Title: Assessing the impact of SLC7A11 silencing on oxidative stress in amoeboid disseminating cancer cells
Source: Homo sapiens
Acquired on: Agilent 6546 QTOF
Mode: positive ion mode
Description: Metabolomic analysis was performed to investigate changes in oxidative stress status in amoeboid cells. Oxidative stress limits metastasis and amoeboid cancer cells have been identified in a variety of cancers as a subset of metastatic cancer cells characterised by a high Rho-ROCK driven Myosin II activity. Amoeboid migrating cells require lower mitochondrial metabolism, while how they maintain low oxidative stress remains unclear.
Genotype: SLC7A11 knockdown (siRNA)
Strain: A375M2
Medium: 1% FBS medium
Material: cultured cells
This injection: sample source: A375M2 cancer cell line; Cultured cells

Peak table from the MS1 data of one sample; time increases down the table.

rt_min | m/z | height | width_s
19.71 | 665.557 | 1.3e4 | 5
19.71 | 451.228 | 1.1e4 | 17
19.71 | 571.217 | 9.7e3 | 5
19.71 | 801.491 | 9.4e3 | 6
19.71 | 365.113 | 8.4e3 | 5
19.71 | 460.412 | 8.4e3 | 6
19.71 | 539.213 | 5.8e3 | 5
19.73 | 381.144 | 1.4e4 | 9
19.73 | 558.268 | 5.9e3 | 5
19.74 | 679.330 | 1.3e4 | 5
19.74 | 758.564 | 5.9e3 | 32
19.74 | 570.315 | 5.6e3 | 8
19.76 | 757.467 | 1.7e4 | 5
19.76 | 701.312 | 1.3e4 | 6
19.76 | 452.516 | 9.0e3 | 4
19.76 | 752.510 | 5.3e3 | 9
19.79 | 399.235 | 2.2e4 | 5
19.79 | 416.262 | 1.7e4 | 6
19.79 | 458.283 | 7.9e3 | 5
19.79 | 709.463 | 6.3e3 | 7
19.81 | 437.191 | 1.8e4 | 5
19.81 | 713.440 | 1.8e4 | 5
19.81 | 502.287 | 8.9e3 | 8
19.81 | 480.305 | 8.7e3 | 8
19.81 | 709.471 | 6.9e3 | 5
19.83 | 225.111 | 1.6e4 | 5
19.83 | 955.424 | 1.3e4 | 4
19.83 | 526.273 | 1.3e4 | 7
19.83 | 565.294 | 1.3e4 | 6
19.83 | 467.224 | 1.2e4 | 5
19.83 | 887.389 | 5.6e3 | 10
19.83 | 262.142 | 5.4e3 | 5
19.83 | 708.486 | 5.2e3 | 6
19.84 | 1019.604 | 2.2e4 | 6
19.84 | 641.557 | 1.5e4 | 5
19.84 | 512.282 | 1.5e4 | 6
19.84 | 552.302 | 7.3e3 | 7
19.84 | 530.321 | 6.3e3 | 8
19.84 | 395.219 | 5.4e3 | 6
19.84 | 432.271 | 5.3e3 | 5
19.86 | 293.173 | 1.7e4 | 6
19.86 | 665.440 | 1.1e4 | 7
19.86 | 664.458 | 7.8e3 | 7
19.88 | 669.415 | 2.3e4 | 6
19.88 | 519.411 | 1.3e4 | 5
19.88 | 480.402 | 8.9e3 | 5
19.89 | 593.289 | 2.1e4 | 5
19.91 | 621.415 | 1.4e4 | 6
19.91 | 565.527 | 1.3e4 | 5
19.93 | 445.254 | 1.3e4 | 6
19.93 | 591.542 | 1.0e4 | 5
